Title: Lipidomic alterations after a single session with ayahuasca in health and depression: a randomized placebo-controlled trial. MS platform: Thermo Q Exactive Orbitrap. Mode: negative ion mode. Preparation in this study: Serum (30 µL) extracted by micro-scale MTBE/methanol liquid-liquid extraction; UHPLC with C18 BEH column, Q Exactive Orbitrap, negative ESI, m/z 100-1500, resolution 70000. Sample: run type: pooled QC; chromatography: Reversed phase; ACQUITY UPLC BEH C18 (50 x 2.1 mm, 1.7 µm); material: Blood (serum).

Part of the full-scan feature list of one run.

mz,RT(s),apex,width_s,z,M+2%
662.5287,623,2.4e5,19,-,-
465.2635,623,2.4e5,6,-,-
135.0451,623,2.3e5,16,-,-
254.9067,623,2.3e5,13,-,-
465.5738,623,1.9e5,4,-,-
276.9315,623,1.8e5,5,-,-
187.0977,623,1.7e5,9,-,-
521.2777,624,4.3e5,6,-,-
804.2626,624,3.5e5,28,1,-
375.2937,624,3.4e5,35,-,-
245.1029,624,2.5e5,18,-,-
203.0294,624,2.1e5,10,-,-
124.8492,624,2.0e5,6,-,-
217.0138,624,4.4e5,6,-,-
828.2827,624,2.9e5,8,-,-
259.1189,624,2.6e5,12,-,-
440.9499,624,2.5e5,7,-,-
168.0198,624,2.4e5,4,-,-
415.8874,624,2.3e5,10,-,-
217.0879,624,2.3e5,4,-,-
331.1759,624,1.9e5,3,-,-
141.0225,625,4.5e5,21,-,-
156.9441,625,3.8e5,27,-,-
312.8991,625,3.8e5,27,-,-
572.8767,625,3.7e5,27,-,-
224.0233,625,3.1e5,31,-,-
287.0447,625,3.0e5,5,-,-
418.9549,625,2.7e5,7,-,-
534.8213,625,2.6e5,13,-,-
396.9832,626,4.8e5,6,-,-
765.3412,626,4.7e5,13,1,-
315.9275,626,3.9e5,38,-,-
695.6299,626,3.0e5,6,-,-
437.0253,626,2.9e5,28,-,-
332.8838,626,2.4e5,3,-,-
168.9140,626,2.3e5,6,-,-
159.9756,626,2.0e5,12,-,-
237.9927,627,4.9e5,23,-,-
445.2571,627,4.4e5,8,-,-
376.8916,627,3.4e5,5,-,-
556.8567,627,3.1e5,9,-,-
287.9116,627,3.0e5,16,-,-
151.0400,627,2.8e5,25,-,-
300.9123,627,2.2e5,7,-,-
593.3182,627,4.3e5,16,-,-
185.1183,627,2.8e5,12,-,-
512.8557,627,2.6e5,13,-,-
216.0043,627,2.5e5,5,-,-
643.3552,628,4.7e5,30,-,-
228.0455,628,2.0e5,7,-,-
299.1497,629,3.6e5,19,-,-
243.1238,629,3.0e5,10,-,-
595.2769,629,2.0e5,8,-,-
526.3311,629,4.7e5,18,-,-
350.8500,629,4.4e5,25,-,-
141.0111,629,4.4e5,18,-,-
284.0302,629,4.0e5,24,-,-
663.6295,629,3.9e5,13,-,-
487.2902,629,3.0e5,7,-,-
300.0809,630,3.6e5,60,-,-
314.9156,630,3.5e5,27,-,-
364.8891,630,3.2e5,18,-,-
217.0880,630,2.9e5,41,-,-
325.3112,630,2.3e5,4,-,-
550.8398,631,4.1e5,20,-,-
334.9384,631,3.1e5,8,-,-
657.3162,631,2.5e5,8,-,-
330.9470,631,2.5e5,8,-,-
494.8993,631,5.1e5,13,-,-
711.3425,631,3.8e5,17,-,-
442.9797,631,3.6e5,37,-,-
547.2946,631,3.0e5,4,-,-
316.9244,631,2.8e5,14,-,-
417.3220,631,2.6e5,3,-,-
394.9800,632,5.0e5,37,-,-
496.8903,632,4.1e5,11,-,-
557.3009,632,3.4e5,13,-,-
547.2611,632,3.4e5,15,-,-
407.2824,632,3.0e5,11,-,-
124.8492,632,2.2e5,6,-,-
373.0104,632,2.0e5,8,-,-
396.8764,633,4.5e5,16,-,-
256.9459,633,4.5e5,29,-,-
516.9353,633,4.4e5,49,-,-
635.3245,633,4.4e5,20,-,-
276.9430,633,4.3e5,54,-,-
507.4781,633,4.3e5,42,-,-
372.8862,633,4.2e5,30,-,-
621.2078,633,4.0e5,26,-,-
173.0454,633,3.3e5,22,-,-
437.2763,633,3.3e5,4,-,-
950.6115,633,3.2e5,4,-,-
174.9924,633,2.9e5,20,-,-
195.9331,633,2.8e5,6,-,-
285.2072,633,2.7e5,13,-,-
116.9285,633,2.7e5,4,-,-
521.2793,633,2.1e5,6,-,-
428.9153,634,4.6e5,39,-,-
661.5260,634,4.4e5,53,-,-
396.9828,634,3.9e5,29,-,-
